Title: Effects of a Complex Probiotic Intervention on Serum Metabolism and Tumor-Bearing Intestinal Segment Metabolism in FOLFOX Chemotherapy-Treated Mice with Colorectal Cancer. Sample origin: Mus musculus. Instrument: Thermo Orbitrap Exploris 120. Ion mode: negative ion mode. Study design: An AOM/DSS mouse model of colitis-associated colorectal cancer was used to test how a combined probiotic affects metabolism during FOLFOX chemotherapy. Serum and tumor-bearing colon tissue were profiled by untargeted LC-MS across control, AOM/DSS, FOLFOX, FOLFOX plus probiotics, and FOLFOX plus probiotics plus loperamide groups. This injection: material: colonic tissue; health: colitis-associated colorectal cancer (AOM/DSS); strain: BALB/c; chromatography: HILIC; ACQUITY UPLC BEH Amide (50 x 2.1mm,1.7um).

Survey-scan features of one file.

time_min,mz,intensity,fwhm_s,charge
1.08,385.016,1.4e5,3,-
1.08,212.040,1.1e5,8,-
1.08,243.001,8.9e4,4,-
1.09,223.996,1.2e6,5,-
1.09,135.920,1.1e6,3,-
1.09,121.944,1.1e6,3,-
1.09,446.238,8.4e5,6,1
1.09,154.036,5.6e5,23,-
1.09,137.917,4.4e5,3,-
1.09,224.067,4.2e5,7,-
1.09,180.016,3.3e5,19,-
1.09,238.048,3.1e5,5,-
1.09,134.047,3.0e5,5,-
1.09,226.980,3.0e5,6,-
1.09,357.996,2.5e5,3,-
1.09,432.222,2.3e5,24,-
1.09,118.969,2.2e5,5,-
1.09,198.907,2.1e5,3,-
1.09,182.949,1.9e5,3,-
1.09,373.971,1.9e5,3,-
1.09,137.891,1.8e5,5,-
1.09,276.028,1.7e5,10,-
1.09,195.944,1.7e5,3,-
1.09,173.004,1.5e5,3,-
1.09,176.980,1.5e5,3,-
1.09,329.151,1.2e5,3,-
1.09,160.935,1.1e5,23,-
1.09,194.056,1.0e5,25,-
1.09,171.040,1.0e5,13,-
1.09,240.045,8.6e4,6,-
1.10,329.232,4.9e5,6,1
1.10,340.079,4.2e5,5,-
1.10,365.208,3.8e5,4,-
1.10,171.888,3.4e5,3,-
1.10,166.860,3.1e5,3,-
1.10,389.208,3.1e5,3,-
1.10,303.137,2.9e5,5,-
1.10,96.969,2.8e5,5,-
1.10,152.883,2.7e5,3,-
1.10,168.857,2.7e5,3,-
1.10,337.068,2.7e5,3,-
1.10,150.886,2.6e5,3,-
1.10,182.834,2.5e5,2,-
1.10,173.885,2.2e5,3,-
1.10,258.054,2.1e5,4,-
1.10,248.033,2.0e5,42,-
1.10,226.984,1.8e5,5,-
1.10,409.090,1.8e5,3,-
1.10,342.076,1.7e5,5,-
1.10,373.053,1.7e5,4,-
1.10,485.090,1.6e5,5,-
1.10,284.774,1.5e5,3,-
1.10,130.957,1.5e5,5,-
1.10,795.546,1.5e5,5,-
1.10,454.279,1.5e5,4,-
1.10,261.054,1.3e5,4,-
1.10,162.842,1.3e5,19,-
1.10,97.004,1.3e5,22,-
1.10,796.545,1.3e5,3,-
1.10,792.528,1.3e5,5,-
1.10,243.008,1.2e5,5,-
1.10,111.031,1.1e5,27,-
1.10,387.192,1.1e5,3,-
1.10,309.054,1.1e5,3,-
1.10,161.035,1.0e5,16,-
1.10,296.053,9.9e4,3,-
1.10,749.529,9.8e4,5,-
1.10,259.022,8.9e4,3,-
1.10,478.292,8.5e4,4,-
1.10,196.001,8.3e4,4,-
1.11,367.044,8.8e5,3,-
1.11,236.092,6.0e5,5,-
1.11,155.910,4.5e5,19,-
1.11,329.189,3.8e5,5,-
1.11,157.908,3.6e5,7,-
1.11,844.560,3.1e5,5,1
1.11,369.060,2.6e5,3,-
1.11,597.302,2.3e5,8,1
1.11,321.094,2.1e5,4,-
1.11,164.839,1.4e5,19,-
1.11,818.532,1.3e5,3,-
1.11,148.863,1.3e5,3,-
1.11,817.532,1.1e5,4,-
1.11,116.003,1.1e5,7,-
1.11,155.865,1.1e5,11,-
1.11,167.834,1.0e5,3,-
1.11,98.966,1.0e5,3,-
1.11,303.011,1.0e5,3,-
1.11,226.976,8.8e4,4,-
1.12,153.868,1.4e5,21,-
1.12,208.972,1.2e5,6,-
1.13,200.056,6.2e5,4,-
1.13,281.014,2.3e5,5,-
1.13,110.024,2.1e5,4,-
1.13,158.938,1.2e5,3,-
1.13,1053.675,1.1e5,9,-
1.13,132.886,9.7e4,3,-
1.14,210.989,1.9e5,7,-
1.14,1056.006,1.7e5,6,-
1.14,489.489,1.6e5,7,-
1.14,152.035,1.3e5,5,-
1.14,407.987,1.2e5,5,-
1.14,1060.026,1.2e5,4,-
1.14,208.998,1.1e5,5,-
1.15,193.978,6.3e5,7,-
1.15,1050.015,4.9e5,9,1
1.15,872.008,2.3e5,5,-
1.15,1015.346,2.3e5,8,-
1.15,330.479,2.2e5,5,-
1.15,1048.018,2.1e5,5,1
1.15,676.331,1.9e5,4,-
1.15,356.981,1.9e5,6,-
1.15,1033.014,1.8e5,7,-
1.15,658.663,1.6e5,7,-
1.15,250.976,1.5e5,5,-
1.15,623.993,1.5e5,5,-
1.15,845.016,1.4e5,5,-
1.15,606.326,1.4e5,4,-
1.15,436.486,1.4e5,3,-
1.15,490.487,1.3e5,5,-
1.15,99.962,1.3e5,5,-
1.15,74.940,1.1e5,7,-
1.15,246.981,1.1e5,5,-
1.15,1026.019,1.1e5,8,-
1.15,848.011,1.1e5,5,-
1.15,674.999,1.0e5,5,-
1.15,621.997,1.0e5,5,-
1.15,836.336,1.0e5,5,-
1.15,208.001,9.7e4,7,-
1.15,845.682,9.4e4,4,3
1.15,1092.768,8.8e4,6,-
1.15,781.006,8.2e4,4,-
1.16,140.975,1.2e6,6,-
1.16,142.972,1.1e6,7,-
1.16,838.003,1.0e6,8,1
1.16,70.946,9.6e5,9,-
1.16,195.975,9.0e5,6,-
1.16,836.006,7.3e5,7,1
1.16,72.943,6.5e5,9,-
1.16,1052.012,5.7e5,9,1
1.16,694.664,5.5e5,8,-
1.16,695.330,5.5e5,6,1
1.16,836.672,4.7e5,8,3
1.16,946.006,4.7e5,8,1
1.16,693.999,4.6e5,7,1
1.16,838.669,4.2e5,8,3
1.16,696.662,4.1e5,8,-
1.16,197.972,4.0e5,6,-
1.16,144.969,3.7e5,6,-
1.16,981.342,3.7e5,8,1
1.16,980.010,3.7e5,7,-
1.16,97.965,3.5e5,7,-
1.16,692.668,3.0e5,4,-
1.16,462.987,3.0e5,5,-
1.16,873.338,2.9e5,5,-
1.16,783.003,2.8e5,8,1
1.16,515.990,2.7e5,5,-
1.16,1053.343,2.7e5,8,-
1.16,1049.350,2.5e5,8,-
1.16,677.663,2.5e5,3,-
1.16,874.669,2.5e5,8,-
1.16,497.657,2.3e5,5,-
1.16,499.654,2.2e5,6,-
1.16,301.981,2.2e5,5,-
1.16,328.483,2.1e5,5,-
1.16,676.997,2.1e5,3,-
1.16,355.983,2.0e5,5,-
1.16,875.335,1.9e5,5,-
1.16,944.677,1.8e5,7,3
1.16,730.000,1.8e5,8,-
1.16,659.329,1.8e5,5,-
1.16,871.341,1.8e5,5,-
1.16,517.988,1.7e5,7,-
1.16,640.996,1.7e5,5,-
1.16,303.978,1.6e5,5,-
1.16,692.002,1.6e5,7,-
1.16,925.677,1.6e5,5,-
1.16,460.990,1.5e5,5,-
1.16,767.998,1.5e5,7,-
1.16,1079.014,1.5e5,7,-
1.16,730.666,1.5e5,5,-
1.16,803.333,1.5e5,7,-
1.16,605.660,1.5e5,5,-
1.16,428.318,1.4e5,4,-
1.16,977.348,1.4e5,7,-
1.16,461.989,1.4e5,5,-
1.16,640.330,1.4e5,7,-
1.16,552.658,1.4e5,4,-
1.16,1035.011,1.3e5,8,-
1.16,106.922,1.3e5,6,-
1.16,108.919,1.3e5,5,-
1.16,659.994,1.3e5,7,-
1.16,765.335,1.2e5,7,-
1.16,1011.263,1.2e5,6,-
1.16,353.986,1.2e5,3,-
1.16,786.997,1.2e5,9,-
1.16,945.756,1.2e5,7,-
1.16,642.993,1.2e5,5,-
1.16,331.478,1.1e5,5,-
1.16,781.671,1.1e5,3,-
